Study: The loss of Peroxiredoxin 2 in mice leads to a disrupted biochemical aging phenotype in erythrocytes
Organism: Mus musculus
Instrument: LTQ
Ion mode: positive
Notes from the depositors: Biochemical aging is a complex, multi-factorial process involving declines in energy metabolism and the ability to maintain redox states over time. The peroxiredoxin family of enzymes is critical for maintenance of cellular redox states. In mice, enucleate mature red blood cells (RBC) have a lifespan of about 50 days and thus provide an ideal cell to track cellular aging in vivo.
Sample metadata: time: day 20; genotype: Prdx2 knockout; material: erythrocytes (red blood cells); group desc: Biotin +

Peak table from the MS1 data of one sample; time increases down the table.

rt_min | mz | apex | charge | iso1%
5.09 | 448.3 | 4.0e4 | - | -
5.09 | 696.3 | 3.9e4 | - | -
5.09 | 461.2 | 3.8e4 | - | -
5.09 | 830.0 | 3.5e4 | - | -
5.09 | 558.3 | 3.3e4 | - | -
5.09 | 495.4 | 3.3e4 | - | -
5.09 | 809.1 | 3.2e4 | - | -
5.09 | 704.3 | 2.8e4 | - | -
5.09 | 449.3 | 2.6e4 | - | -
5.09 | 587.1 | 2.4e4 | - | -
5.09 | 516.3 | 2.2e4 | - | -
5.09 | 756.5 | 2.2e4 | - | -
5.09 | 737.8 | 2.1e4 | - | -
5.09 | 802.8 | 1.9e4 | - | -
5.09 | 510.0 | 1.9e4 | - | -
5.09 | 738.5 | 1.7e4 | - | -
5.09 | 695.5 | 1.7e4 | - | -
5.09 | 568.2 | 1.7e4 | - | -
5.09 | 770.7 | 1.5e4 | - | -
5.09 | 685.2 | 1.4e4 | - | -
5.09 | 700.9 | 1.4e4 | - | -
5.09 | 540.3 | 1.3e4 | - | -
5.09 | 460.1 | 7.2e4 | - | -
5.09 | 528.3 | 6.4e4 | 1 | 31
5.09 | 854.8 | 6.4e4 | - | -
5.09 | 830.4 | 5.9e4 | - | -
5.09 | 867.7 | 3.4e4 | - | -
5.09 | 849.5 | 3.0e4 | - | -
5.09 | 563.5 | 2.7e4 | - | -
5.09 | 717.7 | 2.5e4 | - | -
5.09 | 523.1 | 2.4e4 | - | -
5.09 | 519.2 | 2.3e4 | - | -
5.09 | 718.7 | 2.0e4 | - | -
5.09 | 514.2 | 1.8e4 | - | -
5.09 | 525.1 | 1.8e4 | - | -
5.09 | 483.4 | 1.7e4 | - | -
5.10 | 856.2 | 5.2e4 | - | -
5.10 | 517.2 | 4.4e4 | - | -
5.10 | 786.7 | 3.3e4 | - | -
5.10 | 296.2 | 3.0e4 | - | -
